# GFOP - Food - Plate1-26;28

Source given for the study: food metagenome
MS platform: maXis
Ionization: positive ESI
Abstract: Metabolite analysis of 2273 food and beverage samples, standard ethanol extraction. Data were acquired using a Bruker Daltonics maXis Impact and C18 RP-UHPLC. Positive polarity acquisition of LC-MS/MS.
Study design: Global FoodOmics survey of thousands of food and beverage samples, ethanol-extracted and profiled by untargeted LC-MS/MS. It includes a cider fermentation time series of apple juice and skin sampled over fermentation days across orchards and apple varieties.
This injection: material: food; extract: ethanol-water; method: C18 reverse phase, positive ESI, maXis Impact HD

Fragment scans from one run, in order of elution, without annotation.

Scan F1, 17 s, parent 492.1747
Peak|Product m/z|RA
1|150.0582|100.0
2|133.0315|35.9
3|104.0528|23.1
4|151.0613|7.8
5|152.0548|4.3

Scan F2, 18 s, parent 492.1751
Peak|Product m/z|RA
1|150.0583|100.0
2|133.0316|41.0
3|104.0528|25.5
4|151.0604|7.6
5|152.0544|4.6

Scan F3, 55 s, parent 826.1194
Peak|Product m/z|RA
1|622.0284|100.0
2|188.0698|23.6
3|205.0977|14.2
4|623.0314|12.3
5|203.0536|10.0
6|189.0741|4.5
7|644.0079|4.2

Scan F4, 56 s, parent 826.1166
Peak|Product m/z|RA
1|622.0294|100.0
2|188.0703|26.8
3|205.0970|16.1
4|623.0331|13.1
5|203.0523|11.5

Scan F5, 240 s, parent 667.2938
Peak|Product m/z|RA
1|622.0278|100.0
2|623.0327|17.5
3|337.1186|5.6
4|540.0021|5.0

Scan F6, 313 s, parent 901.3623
Peak|Product m/z|RA
1|901.3615|100.0

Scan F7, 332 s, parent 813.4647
Peak|Product m/z|RA
1|439.3586|100.0
2|457.3681|93.2
3|421.3491|55.8
4|141.0179|37.9
5|458.3719|35.9
6|440.3606|30.2
7|163.0592|24.0
8|159.0305|16.5
9|422.3523|15.8
10|207.1744|12.0

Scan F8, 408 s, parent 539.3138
Peak|Product m/z|RA
1|483.2487|100.0
2|104.1068|32.6
3|484.2509|16.6
4|146.9818|15.8
5|337.2737|13.3
6|502.3308|6.1
7|473.1976|5.1
8|539.3116|4.9

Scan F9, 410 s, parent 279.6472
Peak|Product m/z|RA
1|184.0740|100.0
2|112.9913|30.4
3|104.1068|30.2
4|198.9700|29.6
5|131.0020|25.2
6|133.0635|23.8
7|172.9522|21.3
8|216.9813|20.7
9|154.9428|20.5
10|125.0005|17.8

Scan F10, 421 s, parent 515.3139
Peak|Product m/z|RA
1|459.2486|100.0
2|104.1072|29.5
3|313.2728|21.2
4|460.2531|18.2
5|146.9811|14.9
6|478.3282|5.7
7|184.0744|4.9

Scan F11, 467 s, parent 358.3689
Peak|Product m/z|RA
1|358.3683|100.0
2|340.3567|10.8

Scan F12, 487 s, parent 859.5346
Peak|Product m/z|RA
1|599.5024|100.0
2|600.5078|41.8
3|377.2663|10.5
4|263.2373|9.9
5|601.5179|7.5
6|337.2734|6.0
7|184.0725|4.6
8|374.2556|4.6

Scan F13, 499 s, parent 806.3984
Peak|Product m/z|RA
1|806.4002|100.0
2|184.0732|42.4
3|244.1334|4.1
4|185.0767|3.6
5|547.4692|2.7
6|186.0804|2.3
7|645.3139|2.2
8|262.1441|2.1

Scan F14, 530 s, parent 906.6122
Peak|Product m/z|RA
1|603.5356|100.0
2|604.5402|40.0
3|601.5234|13.8
4|605.5444|9.3
5|602.5189|7.4
6|220.0421|5.8
7|822.5640|5.7
8|268.0582|5.5
9|265.2548|4.7
10|206.1049|4.4

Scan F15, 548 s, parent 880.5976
Peak|Product m/z|RA
1|577.5196|100.0
2|578.5220|39.2
3|283.0185|16.3
4|286.9918|14.9
5|575.5055|14.5
6|601.5166|11.0
7|579.5255|7.5
8|188.0915|6.8
9|602.5189|5.8
10|220.0354|5.6

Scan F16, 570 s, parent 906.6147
Peak|Product m/z|RA
1|603.5362|100.0
2|604.5382|38.9
3|305.9773|12.3
4|904.4706|8.9
5|605.5422|8.0
6|220.0367|6.7
7|822.5640|6.0
8|188.0905|5.6
9|265.2518|5.2
10|906.6122|5.0

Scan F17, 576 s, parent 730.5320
Peak|Product m/z|RA
1|184.0734|100.0
2|589.4846|17.5
3|573.4894|13.3
4|730.5363|12.6
5|185.0748|7.5
6|590.4916|6.2
7|277.2185|6.2
8|574.4871|5.5

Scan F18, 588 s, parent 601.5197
Peak|Product m/z|RA
1|601.5175|100.0
2|109.1015|13.5
3|95.0871|13.4
4|121.1021|12.5
5|135.1163|11.0
6|263.2350|8.9
7|599.5064|8.8
8|81.0716|8.6
9|137.1333|8.2
10|153.1274|7.2

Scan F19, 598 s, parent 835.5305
Peak|Product m/z|RA
1|575.5034|100.0
2|184.0733|59.5
3|576.5060|44.2
4|577.5142|8.8
5|239.2384|4.9

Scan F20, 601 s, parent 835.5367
Peak|Product m/z|RA
1|575.5041|100.0
2|576.5068|44.8
3|184.0732|37.3
4|577.5126|9.9
5|263.2355|5.9
6|239.2379|4.8

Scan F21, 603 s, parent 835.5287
Peak|Product m/z|RA
1|575.5032|100.0
2|576.5070|40.7
3|184.0738|38.1
4|577.5066|10.1
5|263.2381|5.1
6|239.2391|5.0
7|337.2738|4.5
8|313.2730|4.3

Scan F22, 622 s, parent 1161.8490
Peak|Product m/z|RA
1|184.0735|100.0
2|780.5521|51.6
3|758.5688|29.8
4|806.5665|22.6
5|781.5525|22.1
6|721.4800|17.3
7|784.5856|16.5
8|759.5734|16.3
9|307.2639|9.5
10|785.5896|9.2

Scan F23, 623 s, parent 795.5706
Peak|Product m/z|RA
1|184.0731|100.0
2|747.4959|16.6
3|146.9824|15.7
4|784.5833|12.3
5|623.4989|12.2
6|601.5190|8.2
7|624.5018|7.1
8|748.4969|7.0
9|502.3298|7.0
10|185.0778|6.1

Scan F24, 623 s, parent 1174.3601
Peak|Product m/z|RA
1|184.0729|100.0
2|806.5671|48.3
3|780.5499|29.6
4|784.5854|29.3
5|807.5690|20.2
6|785.5869|14.2
7|758.5673|14.2
8|781.5562|10.3
9|747.4973|9.4
10|146.9819|8.0

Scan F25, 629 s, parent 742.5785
Peak|Product m/z|RA
1|262.2532|100.0
2|601.5187|51.1
3|184.0724|37.8
4|544.5075|27.5
5|263.2571|24.6
6|602.5236|21.9
7|562.5195|12.8
8|280.2632|11.8
9|563.5264|11.7
10|250.2522|10.0

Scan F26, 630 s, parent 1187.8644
Peak|Product m/z|RA
1|184.0730|100.0
2|806.5682|75.2
3|784.5864|49.6
4|807.5704|32.4
5|785.5912|23.6
6|747.4918|18.1
7|623.5046|13.9
8|307.2626|9.9
9|808.5706|9.1
10|146.9829|9.0

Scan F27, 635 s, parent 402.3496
Peak|Product m/z|RA
1|137.0596|100.0
2|177.0904|82.9
3|402.3474|46.4
4|138.0667|41.4
5|136.0521|22.4
6|150.0674|14.8
7|178.0931|10.5
8|163.0762|8.7
9|151.0761|5.7
10|108.0633|5.0

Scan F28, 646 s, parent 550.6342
Peak|Product m/z|RA
1|550.6277|100.0
2|494.0064|5.1
3|548.0521|3.5

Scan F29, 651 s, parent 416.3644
Peak|Product m/z|RA
1|151.0753|100.0
2|416.3646|29.0
3|150.0667|22.5
4|191.1066|19.1
5|152.0803|16.3
6|177.0920|12.9
7|123.0812|6.9
8|205.1214|6.2
9|178.0968|5.0

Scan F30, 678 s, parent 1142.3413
Peak|Product m/z|RA
1|307.2640|100.0
2|1142.3438|82.3
3|263.2381|25.2
4|308.2666|23.6
5|833.4721|16.7
6|570.3696|14.9
7|1139.7262|11.4
8|264.2394|9.8
9|834.4807|8.9
10|245.2265|8.4

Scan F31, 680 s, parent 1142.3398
Peak|Product m/z|RA
1|307.2633|100.0
2|1142.3416|84.6
3|263.2361|21.6
4|833.4774|17.0
5|308.2651|16.2
6|570.3696|14.1
7|245.2264|13.1
8|834.4720|11.4
9|1139.7260|11.4
10|133.0864|10.2

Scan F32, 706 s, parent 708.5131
Peak|Product m/z|RA
1|607.3916|100.0
2|663.4546|84.9
3|551.3274|71.3
4|495.2685|56.4
5|664.4560|44.3
6|608.3982|41.0
7|552.3317|31.8
8|496.2686|14.3
9|665.4637|10.1
10|553.3330|7.1

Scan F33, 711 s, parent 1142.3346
Peak|Product m/z|RA
1|1142.3422|100.0
2|307.2639|61.2
3|833.4733|14.7
4|263.2362|13.5
5|308.2673|13.3
6|245.2282|9.5
7|834.4753|9.2
8|570.3647|8.0
9|1139.7344|7.6
10|281.2481|6.7

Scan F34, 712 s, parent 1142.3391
Peak|Product m/z|RA
1|1142.3397|100.0
2|307.2642|73.9
3|263.2365|26.3
4|833.4726|23.3
5|308.2654|12.6
6|245.2288|12.2
7|1139.7384|9.7
8|570.8686|9.3
9|570.3732|8.7
10|133.0859|7.7

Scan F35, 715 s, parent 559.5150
Peak|Product m/z|RA
1|559.5187|100.0
2|540.4688|1.8
3|541.4796|1.1
4|557.4296|1.1

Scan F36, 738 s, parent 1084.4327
Peak|Product m/z|RA
1|307.2640|100.0
2|1084.4371|68.5
3|245.2272|29.5
4|308.2648|26.6
5|263.2365|26.0
6|883.0408|19.8
7|882.5309|15.0
8|281.2457|9.8
9|905.0438|9.7
10|264.2429|9.4

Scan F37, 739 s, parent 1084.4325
Peak|Product m/z|RA
1|307.2646|100.0
2|1084.4335|68.3
3|263.2368|33.7
4|308.2688|17.1
5|1045.1703|14.1
6|882.5381|13.2
7|1044.6589|12.6
8|883.0303|12.1
9|245.2283|11.5
10|281.2448|9.9

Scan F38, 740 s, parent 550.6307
Peak|Product m/z|RA
1|550.6288|100.0
2|115.9651|4.1

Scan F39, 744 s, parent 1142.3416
Peak|Product m/z|RA
1|1142.3420|100.0
2|307.2637|51.7
3|263.2376|13.8
4|833.4689|13.2
5|308.2692|8.4
6|1139.7229|8.2
7|245.2264|8.2
8|570.3727|6.5
9|834.4808|6.5
10|570.8683|5.4

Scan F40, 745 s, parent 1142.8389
Peak|Product m/z|RA
1|1142.8397|100.0
2|307.2618|60.1
3|263.2373|27.3
4|833.4683|17.3
5|570.3651|10.3
6|308.2689|9.8
7|834.4707|8.7
8|1140.7435|7.8
9|245.2279|7.7
10|1139.7343|7.2

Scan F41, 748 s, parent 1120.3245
Peak|Product m/z|RA
1|1120.3265|100.0
2|307.2636|72.6
3|308.2690|25.0
4|789.4478|24.3
5|263.2369|22.8
6|245.2254|14.1
7|1095.7057|9.3
8|1118.4395|8.6
9|548.8568|8.0
10|548.3514|7.3

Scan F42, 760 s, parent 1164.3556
Peak|Product m/z|RA
1|1164.3566|100.0
2|307.2624|62.2
3|308.2624|16.8
4|263.2384|13.9
5|877.5073|10.1
6|133.0870|7.8
7|592.3893|6.9
8|245.2248|6.6
9|281.2545|6.5
10|878.5140|6.5

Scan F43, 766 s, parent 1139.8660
Peak|Product m/z|RA
1|307.2630|100.0
2|308.2670|27.2
3|263.2366|26.7
4|1137.1357|22.1
5|833.4741|20.7
6|1137.4758|20.0
7|570.3728|19.5
8|1138.1351|16.8
9|245.2257|16.3
10|1136.7983|15.3

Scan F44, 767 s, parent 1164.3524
Peak|Product m/z|RA
1|1164.3549|100.0
2|307.2622|79.9
3|308.2660|17.8
4|263.2428|15.2
5|877.5032|12.0
6|245.2299|11.1
7|254.1448|7.2
8|592.8861|6.9
9|878.4911|6.7
10|592.3734|6.0

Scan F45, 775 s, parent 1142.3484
Peak|Product m/z|RA
1|1142.3412|100.0
2|307.2632|40.7
3|263.2374|16.8
4|308.2703|13.1
5|833.4684|12.6
6|1139.7263|8.4
7|570.8653|6.9
8|245.2256|6.8
9|570.3671|6.2
10|1140.7324|6.1

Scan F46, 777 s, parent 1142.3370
Peak|Product m/z|RA
1|1142.3428|100.0
2|307.2631|43.8
3|263.2382|19.2
4|833.4711|17.1
5|308.2682|10.3
6|245.2257|8.6
7|570.3711|7.9
8|1139.7280|6.4
9|570.8684|6.2
10|834.4729|5.6

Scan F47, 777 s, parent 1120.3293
Peak|Product m/z|RA
1|1120.3279|100.0
2|307.2625|67.4
3|263.2345|18.1
4|308.2690|13.3
5|789.4503|10.2
6|548.8602|7.9
7|309.2767|7.6
8|133.0865|7.4
9|245.2255|6.8
10|1095.6923|6.1

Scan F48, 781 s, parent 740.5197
Peak|Product m/z|RA
1|603.5340|100.0
2|604.5425|30.1
3|599.5034|27.6
4|164.0100|22.2
5|740.5175|21.1
6|120.9660|20.3
7|577.5123|12.3
8|600.5010|10.4
9|697.4684|9.7
10|265.2496|9.2

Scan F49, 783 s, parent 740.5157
Peak|Product m/z|RA
1|603.5356|100.0
2|599.5017|24.9
3|604.5425|24.4
4|740.5174|19.3
5|164.0082|13.7
6|697.4740|11.4
7|265.2522|9.6
8|577.5178|9.0
9|600.4997|8.3
10|120.9655|7.0

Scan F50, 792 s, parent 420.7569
Peak|Product m/z|RA
1|184.0733|100.0
2|163.0155|65.0
3|189.0054|62.6
4|174.9899|42.4
5|203.0202|38.5
6|124.9987|35.8
7|335.1656|32.3
8|167.0345|26.6
9|199.0258|25.7
10|86.0965|24.4

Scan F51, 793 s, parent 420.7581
Peak|Product m/z|RA
1|184.0734|100.0
2|163.0146|59.9
3|124.9998|48.7
4|189.0045|47.8
5|335.1700|35.4
6|86.0977|30.5
7|185.0097|23.0
8|174.9900|21.7
9|199.0011|18.5
10|191.0024|18.3

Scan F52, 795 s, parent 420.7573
Peak|Product m/z|RA
1|335.1655|100.0
2|184.0728|73.1
3|163.0157|70.7
4|355.1927|35.8
5|124.9990|33.8
6|86.0973|32.9
7|333.1509|28.3
8|181.0274|24.6
9|336.1723|22.2
10|185.0084|22.0

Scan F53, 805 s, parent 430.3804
Peak|Product m/z|RA
1|165.0902|100.0
2|430.3824|37.3
3|164.0825|26.7
4|205.1237|15.3
5|166.0931|9.4
6|177.0923|7.1
7|136.0863|5.5
